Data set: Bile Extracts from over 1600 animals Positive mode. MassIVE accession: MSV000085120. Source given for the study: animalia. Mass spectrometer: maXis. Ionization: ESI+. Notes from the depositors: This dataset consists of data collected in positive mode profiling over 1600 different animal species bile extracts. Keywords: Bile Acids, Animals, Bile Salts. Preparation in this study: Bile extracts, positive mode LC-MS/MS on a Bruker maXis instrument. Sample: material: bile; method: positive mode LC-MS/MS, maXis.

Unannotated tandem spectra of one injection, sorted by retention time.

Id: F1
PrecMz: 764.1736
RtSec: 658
mz: [764.1707, 299.0516, 301.0517, 167.0491, 239.0916, 359.0245, 225.0379, 361.0196, 300.0600, 240.0922, 302.0583, 241.0897, 168.0545, 431.0830]
intensity: [1000, 167, 159, 137, 130, 117, 115, 110, 105, 102, 92, 80, 65, 52]

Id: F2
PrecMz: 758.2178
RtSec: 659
mz: [299.0583, 359.0240, 167.0505, 239.0910, 415.0332, 225.0386, 355.0668, 300.0569, 360.0249, 429.0832, 149.0418, 301.0568, 361.0265, 503.1025]
intensity: [1000, 516, 457, 422, 317, 313, 286, 279, 188, 155, 114, 113, 109, 107]

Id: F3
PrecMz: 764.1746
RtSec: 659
mz: [764.1741, 299.0551, 301.0534, 239.0848, 300.0550, 167.0523, 361.0273, 359.0254, 241.0913, 240.0931, 149.0379, 362.0282, 360.0248, 357.0728]
intensity: [1000, 159, 140, 130, 127, 104, 92, 83, 73, 65, 64, 60, 58, 55]

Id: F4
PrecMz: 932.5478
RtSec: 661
mz: [226.9496, 158.9629, 929.2214, 930.2130, 294.9358, 660.5962, 226.8999, 660.5505, 929.1469, 661.5903, 200.9460, 430.8937]
intensity: [1000, 346, 154, 141, 114, 111, 103, 52, 49, 47, 45, 41]

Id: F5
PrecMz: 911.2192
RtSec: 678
mz: [226.9496, 911.2253, 158.9575, 239.0928, 356.0645, 431.0909, 241.0957, 167.0537, 707.5878, 430.0836, 355.0685, 240.0943, 429.0924, 357.0617]
intensity: [1000, 407, 161, 145, 130, 127, 113, 93, 89, 81, 80, 77, 72, 66]

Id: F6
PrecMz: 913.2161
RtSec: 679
mz: [226.9509, 158.9622, 911.2131, 239.0941, 707.5959, 167.0549, 360.0271, 707.5390, 361.0430, 241.0960, 302.0626, 302.0390, 430.0912, 431.0802]
intensity: [1000, 626, 487, 139, 138, 81, 69, 62, 59, 56, 56, 55, 55, 54]

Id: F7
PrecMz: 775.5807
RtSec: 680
mz: [707.5972, 708.6050, 706.6248, 709.6088, 705.5682, 158.9604, 706.5658, 226.9441]
intensity: [1000, 483, 182, 143, 86, 69, 65, 54]

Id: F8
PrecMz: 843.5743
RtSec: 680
mz: [707.5925, 708.5938, 158.9589, 706.6266, 709.6016, 226.9391, 362.9338, 707.4336, 710.6360]
intensity: [1000, 568, 190, 178, 133, 99, 49, 48, 47]

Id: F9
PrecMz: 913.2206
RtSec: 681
mz: [226.9486, 158.9609, 913.2095, 911.2131, 707.5972, 708.5953, 911.1477, 707.5121, 709.5868, 301.0320, 226.9098, 239.0905, 911.0703]
intensity: [1000, 420, 385, 269, 201, 107, 85, 68, 56, 54, 51, 50, 49]

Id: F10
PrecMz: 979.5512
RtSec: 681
mz: [226.9476, 355.0627, 359.0301, 294.9371, 158.9625, 356.0733, 371.1064, 299.0619, 371.0817, 223.0633, 285.0078, 429.0795, 429.0315, 227.9499]
intensity: [1000, 350, 252, 248, 227, 151, 145, 132, 124, 121, 114, 111, 83, 75]

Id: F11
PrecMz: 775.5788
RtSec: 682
mz: [707.5965, 708.6041, 706.6238, 706.5670, 707.4942, 709.6076, 226.9484, 708.5162, 708.4567, 705.5752, 710.5977, 709.5014, 164.0026, 729.6014]
intensity: [1000, 498, 275, 147, 143, 134, 128, 76, 67, 64, 63, 57, 53, 52]

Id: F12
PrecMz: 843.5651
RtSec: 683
mz: [707.5939, 708.5906, 158.9574, 706.6295, 226.9517, 709.6092, 707.4673, 708.6656, 708.4368, 675.5981, 710.6106, 674.6129]
intensity: [1000, 349, 221, 218, 112, 92, 76, 57, 54, 49, 43, 41]

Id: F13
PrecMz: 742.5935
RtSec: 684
mz: [674.6049, 675.6068, 671.6191, 676.6185, 670.6021, 674.4842, 226.9530, 270.9647]
intensity: [1000, 402, 156, 121, 101, 71, 58, 44]

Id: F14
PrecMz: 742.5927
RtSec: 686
mz: [674.6035, 675.6096, 671.6196, 676.6213, 670.6202, 672.6174, 671.5100, 670.5829, 200.9435]
intensity: [1000, 489, 342, 149, 122, 114, 78, 63, 41]

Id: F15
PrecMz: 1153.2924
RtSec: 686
mz: [1153.2850, 1151.2844, 226.9543, 356.0661, 355.0710, 431.0878, 360.0284, 300.0669, 373.1089, 371.1049, 372.0965, 430.0829, 373.0696, 362.9313]
intensity: [1000, 845, 223, 157, 148, 91, 84, 68, 66, 64, 64, 61, 59, 57]

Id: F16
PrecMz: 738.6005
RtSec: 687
mz: [670.6076, 674.6044, 671.6144, 672.6125, 671.5368, 674.5241]
intensity: [1000, 413, 397, 110, 70, 58]

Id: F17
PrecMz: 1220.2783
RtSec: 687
mz: [541.1226, 542.1237, 467.0959, 1153.2860, 615.1441, 543.1085, 1151.2891, 226.9491, 655.1295, 1152.2872, 1154.2914, 617.1293, 616.1422, 656.1191]
intensity: [1000, 621, 404, 383, 322, 314, 287, 265, 264, 261, 225, 216, 208, 165]

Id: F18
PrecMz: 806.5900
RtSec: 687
mz: [670.6072, 674.6021, 671.6112, 184.0700, 146.9761, 627.5186, 672.6269, 674.4916, 745.4813, 621.4823, 670.4893, 672.5760, 675.6115, 226.9497]
intensity: [1000, 402, 362, 179, 163, 107, 87, 78, 73, 71, 66, 56, 54, 53]

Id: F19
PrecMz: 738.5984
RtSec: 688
mz: [670.6112, 671.6148, 674.6048, 672.6095, 226.9490, 670.4594, 675.5948]
intensity: [1000, 564, 444, 98, 56, 54, 54]

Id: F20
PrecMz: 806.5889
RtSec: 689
mz: [670.6090, 671.6149, 674.6110, 146.9739, 184.0730, 674.5491, 672.6087, 226.9454, 622.4827, 672.5463, 675.6064, 621.5077, 745.4481, 627.5273]
intensity: [1000, 634, 549, 161, 147, 146, 98, 97, 91, 91, 91, 73, 69, 69]

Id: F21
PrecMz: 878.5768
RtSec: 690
mz: [158.9612, 226.9500, 674.5960, 670.6133, 810.5876, 146.9764, 751.5265, 675.6236, 627.5293, 810.5271, 811.6302, 813.5374, 628.5494, 811.5080]
intensity: [1000, 973, 266, 175, 175, 144, 140, 134, 111, 83, 76, 75, 75, 74]

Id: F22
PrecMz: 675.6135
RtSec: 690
mz: [675.6142, 672.6247, 158.9558, 200.9490, 270.9777, 226.9529, 135.0002, 673.6136, 162.0600, 266.2701, 266.9885, 265.9651, 235.9003, 656.3098]
intensity: [1000, 602, 341, 285, 281, 273, 230, 195, 158, 152, 144, 138, 134, 133]

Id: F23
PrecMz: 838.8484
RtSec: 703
mz: [226.9494, 362.9185, 430.9150, 158.9591, 294.8987, 226.9049, 227.9549, 706.6272, 498.9066, 566.8861, 430.8735, 107.9664, 298.0254, 121.0968]
intensity: [1000, 243, 170, 160, 104, 83, 82, 69, 57, 53, 52, 48, 44, 44]

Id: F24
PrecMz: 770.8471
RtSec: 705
mz: [226.9479, 158.9626, 362.9200, 227.9496, 294.9357, 430.9135]
intensity: [1000, 326, 125, 112, 89, 82]

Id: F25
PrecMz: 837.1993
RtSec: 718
mz: [837.1961, 226.9480, 239.0912, 299.0570, 355.0640, 357.0643, 356.0668, 300.0617, 167.0505, 301.0581, 225.0428, 240.0928, 417.0334, 359.0261]
intensity: [1000, 353, 217, 214, 173, 151, 139, 134, 131, 102, 102, 78, 71, 60]

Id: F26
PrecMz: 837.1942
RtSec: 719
mz: [837.1954, 226.9485, 239.0911, 355.0637, 299.0602, 356.0667, 357.0650, 300.0586, 359.0242, 301.0575, 225.0429, 167.0500, 241.0870, 358.0626]
intensity: [1000, 241, 203, 196, 195, 176, 140, 119, 114, 100, 89, 89, 83, 82]

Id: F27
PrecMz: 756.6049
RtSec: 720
mz: [688.6162, 689.6270, 688.5656, 690.6205, 689.5749, 688.5144, 184.0669, 226.9531, 688.4675, 691.6109, 415.0337, 710.6072, 689.5154, 690.5339]
intensity: [1000, 557, 467, 314, 250, 128, 114, 105, 98, 90, 78, 76, 75, 55]

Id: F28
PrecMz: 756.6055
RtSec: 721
mz: [688.6180, 689.6212, 690.6342, 688.4955, 184.0708, 691.6374, 711.6137, 690.5865, 213.0045, 226.9537, 710.5883]
intensity: [1000, 587, 265, 96, 90, 86, 66, 59, 58, 46, 43]

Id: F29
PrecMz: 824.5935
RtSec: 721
mz: [688.6157, 689.6260, 690.5975, 690.6279, 689.5246, 226.9494, 336.9459, 134.9676, 688.4371, 571.4875]
intensity: [1000, 479, 163, 161, 54, 51, 50, 47, 47, 43]

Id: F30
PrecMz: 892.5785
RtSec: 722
mz: [226.9482, 158.9591, 688.6288, 359.0216, 167.0523, 689.6038, 240.0920, 755.5444, 355.0836, 299.0595, 370.0143, 146.9719, 271.9766, 355.0609]
intensity: [1000, 680, 396, 162, 122, 105, 74, 73, 72, 71, 71, 69, 64, 63]

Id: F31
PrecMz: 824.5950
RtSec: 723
mz: [688.6186, 689.6191, 690.6217, 226.9503, 690.5521, 689.5318, 158.9628, 623.4974, 146.9732, 691.6646]
intensity: [1000, 407, 233, 88, 75, 73, 62, 60, 58, 40]

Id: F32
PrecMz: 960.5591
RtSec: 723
mz: [226.9457, 158.9602, 294.9366, 688.6241, 710.6205, 689.6263, 227.9501, 200.9515, 158.9199, 498.8954, 216.9153]
intensity: [1000, 297, 197, 124, 79, 72, 57, 55, 48, 43, 41]

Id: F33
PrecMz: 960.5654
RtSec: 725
mz: [226.9485, 158.9592, 294.9402, 689.6293, 688.6416, 243.9436]
intensity: [1000, 234, 122, 56, 50, 47]

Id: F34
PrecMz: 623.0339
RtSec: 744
mz: [540.0056, 623.0326, 477.9869, 558.0197, 475.9915, 393.9669, 541.0154, 413.9785, 455.9819, 415.9777, 351.9574, 539.9233, 331.9479, 478.9809]
intensity: [1000, 930, 406, 319, 273, 256, 211, 172, 163, 153, 108, 96, 80, 78]

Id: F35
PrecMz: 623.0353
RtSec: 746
mz: [540.0060, 623.0282, 477.9881, 558.0167, 475.9916, 393.9635, 455.9855, 415.9657, 331.9523, 541.0082, 413.9774, 289.9429, 351.9533, 353.9510]
intensity: [1000, 994, 446, 323, 240, 204, 188, 152, 150, 141, 133, 113, 81, 79]

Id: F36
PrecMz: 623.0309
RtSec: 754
mz: [540.0059, 623.0314, 477.9873, 558.0164, 475.9914, 393.9699, 455.9874, 415.9745, 413.9744, 331.9538, 541.0079, 351.9585, 478.9875, 289.9377]
intensity: [1000, 809, 381, 342, 247, 240, 215, 183, 174, 140, 139, 104, 79, 75]

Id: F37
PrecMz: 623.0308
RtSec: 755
mz: [540.0072, 623.0320, 477.9885, 558.0167, 393.9703, 455.9877, 475.9937, 413.9716, 415.9709, 541.0076, 331.9498, 457.9890, 351.9627, 289.9486]
intensity: [1000, 804, 419, 276, 233, 210, 199, 154, 138, 130, 129, 102, 97, 70]

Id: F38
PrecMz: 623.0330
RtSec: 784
mz: [623.0326, 540.0051, 558.0169, 477.9908, 393.9714, 455.9885, 475.9927, 413.9780, 415.9726, 541.0071, 331.9531, 351.9586, 289.9404, 457.9870]
intensity: [1000, 963, 415, 403, 270, 258, 253, 181, 177, 136, 129, 113, 84, 79]

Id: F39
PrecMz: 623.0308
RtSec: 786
mz: [540.0069, 623.0332, 477.9896, 558.0140, 393.9702, 475.9935, 455.9883, 415.9715, 331.9507, 413.9738, 541.0093, 457.9873, 351.9559, 289.9371]
intensity: [1000, 937, 427, 362, 264, 223, 202, 148, 147, 134, 127, 89, 86, 80]

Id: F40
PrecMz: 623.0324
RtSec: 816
mz: [540.0067, 623.0309, 477.9894, 558.0189, 393.9711, 475.9962, 455.9875, 415.9715, 413.9748, 331.9517, 351.9585, 541.0074, 289.9441, 457.9878]
intensity: [1000, 864, 382, 329, 240, 235, 187, 147, 136, 122, 104, 103, 74, 72]

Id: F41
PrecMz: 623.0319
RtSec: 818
mz: [540.0057, 623.0314, 477.9885, 558.0179, 475.9931, 455.9882, 393.9686, 413.9762, 415.9704, 331.9547, 541.0104, 457.9836, 351.9550, 289.9426]
intensity: [1000, 832, 358, 326, 271, 226, 208, 149, 149, 143, 121, 78, 68, 63]

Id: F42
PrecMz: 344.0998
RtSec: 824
mz: [327.0763, 233.0338, 153.0659, 328.0692, 152.0575, 252.0496, 229.0927, 234.0365, 225.9980, 251.0345]
intensity: [1000, 387, 197, 152, 100, 78, 70, 56, 51, 51]

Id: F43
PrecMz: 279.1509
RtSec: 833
mz: [149.0202, 191.0815, 150.0257, 151.0259, 121.0304, 122.0201, 185.1267, 260.2220, 192.9802, 148.9819]
intensity: [1000, 162, 156, 67, 54, 50, 47, 45, 43, 42]
